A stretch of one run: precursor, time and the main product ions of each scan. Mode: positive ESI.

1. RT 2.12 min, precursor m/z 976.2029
76.0217 9
130.0500 15
131.0458 19
152.0575 32
177.0333 36
179.0476 19
185.0379 23
231.0441 48
235.0201 19
355.0750 10
484.1158 26
538.1285 10
613.1564 100
614.1615 22

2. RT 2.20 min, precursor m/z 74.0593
46.0642 21
46.2105 1
58.0291 11
59.0363 7
74.0596 100

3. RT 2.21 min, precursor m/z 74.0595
46.0640 20
49.9868 3
56.5126 3
58.0273 13
59.0372 3
72.0442 5
74.0599 100

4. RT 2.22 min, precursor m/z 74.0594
46.0643 20
56.0485 1
58.0284 14
59.0359 4
60.0418 1
72.0431 5
74.0594 100

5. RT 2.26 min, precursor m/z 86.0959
57.0561 27
58.0643 10
67.0164 15
69.0697 10
70.0651 22
70.0724 13
73.0514 12
86.0960 100

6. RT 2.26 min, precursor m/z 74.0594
46.0642 19
58.0285 10
59.0362 3
60.0441 3
74.0597 100

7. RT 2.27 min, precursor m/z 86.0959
45.0506 20
56.0472 17
57.0571 38
67.0159 11
68.0200 16
69.0123 12
69.0713 15
70.0632 20
86.0955 100

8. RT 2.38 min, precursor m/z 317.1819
69.0689 7
72.0807 2
74.0229 6
84.0794 2
86.0957 100
87.0540 5
87.0993 5
102.0564 2
133.0607 27
157.1335 79
158.1364 7
185.1288 7

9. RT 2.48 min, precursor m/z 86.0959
48.9727 27
56.0498 24
57.0560 32
69.0699 22
86.0960 100

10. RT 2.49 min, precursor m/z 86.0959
57.0562 100
58.0645 17
67.0170 15
69.0607 17
86.0956 92

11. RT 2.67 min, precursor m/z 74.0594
46.0639 22
58.0278 12
59.0357 10
60.0444 5
67.0212 5
74.0594 100

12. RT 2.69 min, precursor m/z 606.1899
86.0961 18
110.0353 2
133.0609 19
135.0298 14
143.1178 4
148.0602 3
152.0567 100
153.0586 5
171.1127 4
261.1447 12
303.1673 2
346.0548 6

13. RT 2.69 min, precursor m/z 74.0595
46.0642 21
58.0286 14
59.0348 9
72.0448 10
74.0597 100

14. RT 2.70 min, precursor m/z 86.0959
54.0116 26
56.0482 13
56.0572 5
69.0333 26
69.0708 75
71.0721 17
86.0950 100

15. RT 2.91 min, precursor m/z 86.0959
56.0485 25
57.0562 25
58.0536 18
67.0158 100
69.0709 18
86.0973 33

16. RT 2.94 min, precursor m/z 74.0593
46.0351 4
46.0641 26
58.0281 29
59.0367 12
74.0592 100

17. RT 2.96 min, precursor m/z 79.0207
46.9939 8
48.9730 3
61.0098 13
62.0191 4
62.9902 3
63.9975 100
79.0210 40

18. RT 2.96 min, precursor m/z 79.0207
46.9942 11
61.0099 6
62.0180 7
62.9889 3
63.9975 100
79.0212 37

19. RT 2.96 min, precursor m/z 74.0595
46.0630 8
58.0279 20
59.0346 10
60.0383 9
60.5103 11
74.0593 100

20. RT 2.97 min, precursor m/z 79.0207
46.9942 12
48.9738 8
56.9650 2
61.0105 11
61.9465 2
62.0183 8
62.9905 11
63.0057 2
63.9973 100
77.0382 2
79.0205 45

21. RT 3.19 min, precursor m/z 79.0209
46.9939 8
48.9732 3
60.9740 2
61.0099 10
62.0185 3
63.9971 100
79.0208 38

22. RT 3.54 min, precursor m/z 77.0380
49.0065 13
50.0142 44
50.4211 2
51.0220 100
52.0265 7
53.0008 6
63.0091 6
65.0030 7
69.9862 7
74.0144 9
75.0216 8
77.0384 60

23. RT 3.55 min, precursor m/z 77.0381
49.0065 18
50.0144 33
51.0229 100
62.0130 9
65.0022 15
74.0147 15
77.0380 51

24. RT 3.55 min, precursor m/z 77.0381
50.0142 38
51.0221 100
51.8908 3
65.0030 8
74.0148 7
77.0381 75

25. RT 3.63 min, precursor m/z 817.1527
69.0331 3
112.0519 3
135.0305 18
148.0407 3
152.0567 100
153.0598 3
158.9853 2
166.0877 2
176.9947 10
227.0656 5
500.0436 2
540.0540 3
652.0784 20
653.0834 7

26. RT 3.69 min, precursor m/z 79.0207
46.9940 16
47.9660 6
48.9730 14
49.0059 7
49.0125 4
50.0146 18
51.0222 76
60.9757 10
62.9888 16
63.9972 100
64.9684 7
65.0014 7
77.0121 7
79.0222 6

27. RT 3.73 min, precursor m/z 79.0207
46.9940 33
48.9733 18
49.0072 10
50.0143 27
51.0227 80
52.0263 8
62.9889 14
63.9970 100
64.9674 11
65.0026 11
65.9940 9
77.0135 9
77.0379 16
79.0207 9

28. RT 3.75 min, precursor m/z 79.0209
46.9942 5
48.9744 4
51.0223 7
60.9738 4
61.0097 4
62.9893 4
63.9972 100
77.0382 14
79.0204 39

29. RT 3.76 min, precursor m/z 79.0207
46.9939 27
47.9968 5
48.9732 9
50.0134 11
51.0228 25
60.9747 3
61.0095 5
62.9895 18
63.9968 100
64.9861 3
65.0016 6
74.0150 6
77.0381 23
79.0203 6

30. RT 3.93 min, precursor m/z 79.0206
46.9940 13
48.9728 2
61.0095 12
62.0171 3
62.9887 5
63.9972 100
77.0375 4
79.0204 49

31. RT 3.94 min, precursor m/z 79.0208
46.9940 12
48.9729 8
51.0227 2
61.0098 14
62.0179 7
62.9900 3
63.9972 100
77.0381 6
79.0207 51

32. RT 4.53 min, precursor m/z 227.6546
56.0487 5
69.0697 7
70.0644 100
84.0434 4
84.0800 14
86.0957 17
98.0597 3
130.0865 3
181.0961 3

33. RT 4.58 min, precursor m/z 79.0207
45.9870 2
46.9943 13
48.9735 6
58.9876 2
61.0106 7
62.0188 6
62.9897 4
63.9974 100
79.0211 36

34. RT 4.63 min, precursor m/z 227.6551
56.0482 3
57.0575 6
69.0697 5
70.0645 100
71.0685 6
72.0795 6
84.0437 6
84.0801 18
86.0961 20
103.0553 3
110.0715 2
125.0719 4
181.0974 3

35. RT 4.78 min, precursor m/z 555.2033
95.0601 5
107.0608 4
134.0718 64
135.0754 7
136.0860 3
180.0773 100
181.0790 6
251.1140 4
279.1094 15
408.1519 6
555.2032 4

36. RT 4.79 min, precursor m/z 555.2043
84.0446 4
95.0613 3
134.0714 67
135.0742 4
136.0869 2
180.0771 100
181.0807 9
251.1153 3
279.1094 15
408.1507 5
555.2045 8

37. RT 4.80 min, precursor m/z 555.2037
107.0606 3
134.0712 63
135.0556 2
135.0752 5
136.0878 3
180.0769 100
181.0800 5
251.1143 2
279.1089 12
408.1519 2
555.2028 8

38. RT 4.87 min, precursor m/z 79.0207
46.9954 10
48.9734 5
60.9735 2
61.0101 15
62.0181 18
62.9895 10
63.9971 100
79.0209 37

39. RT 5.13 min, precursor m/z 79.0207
45.9858 3
46.9943 10
61.0094 8
62.0167 5
62.9899 7
63.9972 100
64.9684 2
79.0207 38

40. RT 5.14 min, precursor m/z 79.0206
46.9942 8
47.9947 2
48.9763 2
61.0099 20
62.0174 6
62.9885 5
63.9972 100
65.0012 4
79.0205 51

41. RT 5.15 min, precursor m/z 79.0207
46.9944 9
48.9734 4
61.0102 15
62.0179 9
62.9899 8
63.9973 100
79.0210 47

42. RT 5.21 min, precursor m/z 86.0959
45.0394 5
56.0486 17
57.0565 38
69.0695 21
86.0959 100

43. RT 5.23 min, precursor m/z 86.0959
56.0474 24
57.0586 14
58.0647 14
67.0158 42
86.0965 100

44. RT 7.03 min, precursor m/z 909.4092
70.0645 49
84.0438 7
102.0554 4
167.0817 4
169.1337 3
195.0764 2
215.1392 100
216.1422 9
217.1184 7
338.1355 3
455.2140 21
456.2169 5

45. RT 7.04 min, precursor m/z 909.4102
70.0644 43
71.0683 2
84.0436 6
102.0551 3
167.0817 3
169.1336 4
215.1393 100
216.1423 12
217.1187 6
338.1349 3
455.2138 18
456.2166 5

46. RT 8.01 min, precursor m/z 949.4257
56.0490 2
70.0645 48
104.0528 3
171.0765 8
219.0792 5
229.1548 100
230.1578 11
263.1394 2
475.2223 7

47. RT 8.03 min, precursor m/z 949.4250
56.0487 3
70.0644 42
104.0532 3
171.0762 8
219.0799 4
229.1545 100
230.1579 10
475.2214 7
476.2256 3

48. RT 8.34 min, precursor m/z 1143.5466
70.0647 4
86.0962 5
184.1077 6
212.1028 49
229.1543 41
230.1593 5
316.1488 5
343.1975 5
440.2500 67
441.2532 15
527.2447 8
755.3878 100
756.3900 37
757.3929 10

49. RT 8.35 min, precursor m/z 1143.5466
86.0956 5
184.1077 7
212.1029 40
213.1058 4
229.1544 45
316.1503 4
413.2020 4
423.2226 4
440.2496 52
441.2530 12
527.2451 8
755.3875 100
756.3907 36
757.3939 8

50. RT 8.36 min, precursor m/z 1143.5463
86.0959 6
184.1080 5
212.1027 37
213.1061 6
229.1540 46
230.1579 6
316.1503 5
413.2025 6
440.2492 61
441.2530 12
527.2441 8
755.3867 100
756.3900 42
757.3946 8

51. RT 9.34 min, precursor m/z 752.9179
70.0644 26
86.0960 7
173.1283 5
198.1240 7
211.1445 6
215.1393 100
216.1422 9
226.1184 19
229.1553 12
340.1622 14
453.2462 7
530.2968 9
653.3591 40
654.3630 13

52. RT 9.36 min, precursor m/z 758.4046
70.0644 100
72.0799 15
110.0712 5
120.0816 11
183.1119 6
217.1333 11
227.1027 8
245.1296 7
268.1647 5
344.1810 41
345.1839 7
588.3008 26
589.3049 8
758.4009 6

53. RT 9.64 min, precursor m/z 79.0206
45.9862 4
46.9939 16
48.9737 3
61.0105 4
62.0172 5
63.9976 100
79.0211 24

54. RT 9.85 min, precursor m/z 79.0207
46.9943 5
48.9731 3
61.0103 11
62.9891 4
63.9971 100
79.0209 42

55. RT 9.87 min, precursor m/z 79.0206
46.9938 10
48.9734 5
61.0098 10
62.0182 5
62.9899 5
63.9973 100
79.0206 46

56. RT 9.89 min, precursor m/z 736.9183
70.0644 52
71.0681 4
72.0799 11
86.0957 9
116.0709 14
120.0819 5
136.0746 5
197.1278 6
213.1237 100
214.1269 14
230.1132 5
312.1873 4
360.1913 5
516.8098 5

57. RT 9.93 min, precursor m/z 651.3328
70.0645 100
71.0679 5
86.0956 13
125.0716 5
167.0803 5
183.1474 5
184.1087 5
212.1029 37
213.1060 7
229.1547 73
230.1581 9
309.1445 7
440.2494 15
441.2486 5

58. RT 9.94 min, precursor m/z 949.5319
70.0646 16
86.0953 9
116.0693 7
213.1235 100
215.1375 7
226.1209 6
229.1564 9
453.2462 8
611.3524 6
638.3455 11
653.3560 11
842.9711 9
843.4713 9
949.5243 8

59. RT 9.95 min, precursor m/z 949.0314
70.0641 30
72.0803 8
197.1277 10
211.1455 9
213.1234 100
214.1261 14
226.1187 11
244.1274 11
296.1949 8
340.1613 7
638.3463 7
653.3599 13
941.9705 7
949.0294 10

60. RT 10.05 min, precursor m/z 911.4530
70.0645 12
120.0821 6
195.0740 12
249.0840 6
290.1099 6
292.1274 10
405.2094 4
437.1803 4
439.1930 5
493.2084 4
501.2469 9
534.2303 4
536.2458 4
911.4523 100

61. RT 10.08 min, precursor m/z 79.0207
46.9941 14
48.9730 7
61.0096 12
62.0179 11
62.9887 6
63.9973 100
79.0208 41

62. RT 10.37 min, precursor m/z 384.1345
70.0644 40
168.0702 11
174.0547 5
180.0697 13
181.0746 7
183.0904 5
195.0897 10
196.0631 7
211.0863 41
212.0890 6
223.0868 100
224.0923 4
366.1241 6
384.1329 12

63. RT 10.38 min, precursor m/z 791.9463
70.0651 45
72.0801 8
86.0950 9
110.0723 21
171.1476 11
183.1494 15
211.1451 10
217.1329 8
635.3508 8
692.8782 100
693.3828 67
693.8848 41
694.3861 9
791.9476 39

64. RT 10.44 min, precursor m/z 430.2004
61.0104 13
70.0644 100
86.0973 5
134.0730 2
174.0588 17
202.0516 4
229.1545 24
411.1942 2

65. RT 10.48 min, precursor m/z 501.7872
70.0644 100
72.0799 24
86.0960 32
120.0801 9
127.0856 7
136.0753 39
155.0813 8
185.1634 21
217.1327 10
229.1555 36
245.1284 7
261.1225 6
383.2279 10
399.2057 7

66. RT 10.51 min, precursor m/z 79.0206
46.9940 17
48.9730 9
61.0097 10
62.0181 6
62.9897 12
63.9973 100
79.0206 29

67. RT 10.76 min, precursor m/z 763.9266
70.0643 100
71.0678 11
72.0798 13
86.0962 18
126.0542 8
183.1476 17
211.1448 15
230.1123 10
263.1385 21
308.2029 8
360.1919 40
361.1945 19
707.3900 12
763.9285 91

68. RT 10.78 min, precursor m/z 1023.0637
70.0640 23
197.1275 27
200.1400 11
226.1169 21
229.1543 14
263.1388 46
340.1602 23
360.1924 100
361.1944 31
362.1980 12
635.3491 14
638.3454 18
653.3590 34
1023.0672 35

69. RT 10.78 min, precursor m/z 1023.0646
226.1206 8
229.1548 8
263.1384 20
340.1626 11
360.1909 100
361.1929 14
425.2469 8
453.2508 12
620.3358 6
653.3576 25
654.3680 7
655.3614 10
834.4613 7
1023.0662 30

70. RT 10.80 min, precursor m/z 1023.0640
70.0641 45
126.0546 10
197.1264 12
263.1375 24
264.1422 9
340.1617 31
360.1920 100
361.1934 22
620.3387 8
638.3439 10
653.3636 33
654.3646 11
934.5251 10
1023.0648 30

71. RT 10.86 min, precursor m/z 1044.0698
70.0647 11
200.1392 7
245.1134 100
246.1154 12
342.1815 6
409.2439 7
455.2643 7
583.3204 22
638.3489 8
827.4209 33
828.4235 14
834.4627 7
922.0208 7
1044.0688 69

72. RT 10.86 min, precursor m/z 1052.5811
70.0643 32
200.1384 20
226.1535 12
245.1133 100
472.2916 13
583.3193 25
638.3451 14
827.4213 33
828.4259 18
1032.5911 15
1043.5696 45
1044.0697 81
1044.5692 59
1045.0742 17

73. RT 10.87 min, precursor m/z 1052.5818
70.0643 16
86.0958 13
245.1132 91
355.1618 10
583.3213 25
638.3500 11
827.4223 41
828.4290 14
1032.5944 11
1043.5697 95
1044.0702 100
1044.5720 64
1045.0747 16
1045.5790 14

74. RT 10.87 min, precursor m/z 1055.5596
70.0641 11
101.0699 8
183.1111 10
200.1392 26
245.1134 31
246.1155 9
818.9487 12
819.9542 9
828.4210 9
849.3988 8
940.9948 14
941.4952 18
941.9993 12
1055.5614 100

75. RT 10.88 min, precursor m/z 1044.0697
70.0643 10
245.1134 100
246.1161 14
342.1799 10
455.2657 10
583.3213 19
584.3242 6
638.3472 9
827.4208 37
828.4247 15
921.5213 7
933.5270 7
1032.5919 6
1044.0707 92

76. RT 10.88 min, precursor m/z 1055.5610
70.0650 19
200.1388 36
226.1541 11
228.1354 10
245.1133 39
308.1952 10
754.9221 8
819.4480 12
827.4251 10
941.0015 9
941.4998 13
942.0043 9
1045.0757 13
1055.5636 100

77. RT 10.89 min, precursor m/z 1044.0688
70.0643 8
245.1135 100
246.1162 10
455.2644 6
537.3027 5
583.3224 15
584.3278 7
638.3455 7
827.4217 23
828.4233 14
921.5181 7
922.0186 6
1032.5931 7
1044.0712 99

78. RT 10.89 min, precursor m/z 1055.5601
183.1470 8
200.1392 33
226.1553 7
228.1339 9
245.1125 39
409.2439 8
638.3561 7
818.9503 8
940.9981 20
941.5026 21
941.9997 13
1045.0696 7
1045.5726 9
1055.5634 100

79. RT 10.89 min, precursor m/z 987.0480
70.0641 25
120.0804 10
229.1539 22
245.1129 100
355.1602 9
455.2639 18
456.2672 12
485.2872 12
583.3207 14
827.4175 28
828.4238 20
864.4976 20
864.9963 13
987.0470 36

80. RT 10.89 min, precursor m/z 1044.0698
70.0647 8
228.1349 5
245.1131 100
246.1172 10
342.1804 6
455.2652 10
583.3234 18
584.3254 5
638.3488 8
639.3533 6
827.4225 34
828.4249 15
933.5260 6
1044.0714 94

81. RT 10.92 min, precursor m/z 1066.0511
72.0795 5
120.0801 4
183.1512 3
184.0627 4
244.1260 3
245.1164 4
436.2108 4
902.4412 5
1001.0357 6
1043.5511 6
1044.5586 6
1057.5459 5
1058.0576 4
1066.0526 100

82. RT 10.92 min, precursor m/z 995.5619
70.0645 13
245.1139 100
246.1181 14
342.1814 9
455.2650 9
583.3275 14
827.4233 20
828.4260 13
864.4995 9
864.9996 11
986.5475 58
987.0487 73
987.5521 47
988.0500 26

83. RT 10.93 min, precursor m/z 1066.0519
86.0962 4
151.0411 4
245.1132 4
584.3233 4
827.4220 4
829.9277 4
951.9890 4
989.9976 4
1001.0254 6
1026.5546 4
1044.0436 6
1058.0406 4
1060.5725 4
1066.0509 100

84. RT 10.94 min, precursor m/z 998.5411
70.0645 29
86.0952 12
183.1482 29
195.1126 7
211.1445 7
245.1128 19
246.1147 10
383.2262 10
409.2426 6
537.3035 7
940.9920 7
988.0481 13
988.5555 12
998.5421 100

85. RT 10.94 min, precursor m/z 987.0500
70.0647 20
245.1133 100
246.1159 10
342.1809 6
427.2718 6
455.2638 6
583.3218 14
638.3491 6
827.4203 22
828.4242 11
864.4981 12
864.9996 12
865.5007 7
987.0480 75

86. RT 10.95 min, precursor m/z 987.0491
70.0642 10
209.0904 5
245.1131 100
246.1161 10
342.1816 7
455.2663 7
583.3212 13
751.4288 6
827.4208 16
828.4242 8
864.4965 9
864.9997 8
865.4973 5
987.0481 71

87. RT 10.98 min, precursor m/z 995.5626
70.0647 16
183.1489 7
245.1135 100
246.1165 12
342.1809 7
583.3231 11
827.4203 15
828.4236 8
864.4988 7
986.5477 79
987.0493 78
987.5511 40
988.0516 20
988.5541 7

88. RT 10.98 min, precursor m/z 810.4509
70.0648 39
86.0972 7
126.0540 7
129.1016 8
183.1504 10
195.1120 10
211.1430 9
263.1404 38
360.1918 100
361.1943 18
440.2467 6
459.2640 6
622.3289 6
638.3441 7

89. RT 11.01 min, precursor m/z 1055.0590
70.0644 13
200.1413 22
228.1324 9
245.1125 30
342.1788 11
455.2665 13
583.3248 15
827.4257 10
828.4208 12
940.9949 14
941.4918 12
1045.0691 9
1045.5806 12
1055.0569 100

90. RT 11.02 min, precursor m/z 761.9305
70.0642 64
120.0794 9
147.0750 11
155.0807 14
169.1303 9
183.1469 12
211.1452 10
229.1538 9
244.1294 100
245.1288 16
252.1326 9
263.1394 9
337.2200 15
360.1924 14

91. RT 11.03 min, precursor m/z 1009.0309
70.0635 14
211.1454 7
227.1162 10
344.1784 6
456.2863 6
511.2531 8
666.8713 7
944.0123 8
945.0040 8
986.5172 17
987.0205 8
987.5200 10
1007.5292 7
1009.0312 100

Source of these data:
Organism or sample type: Pseudomonas aeruginosa
Mass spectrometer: timsTOF Pro
This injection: method: reversed-phase C18 LC-MS, ESI positive, timsTOF Pro; material: bacterial cell pellet; time: grown to OD600 about 2; extract: methanol; medium: LB medium; strain: isolate ESP046
Title: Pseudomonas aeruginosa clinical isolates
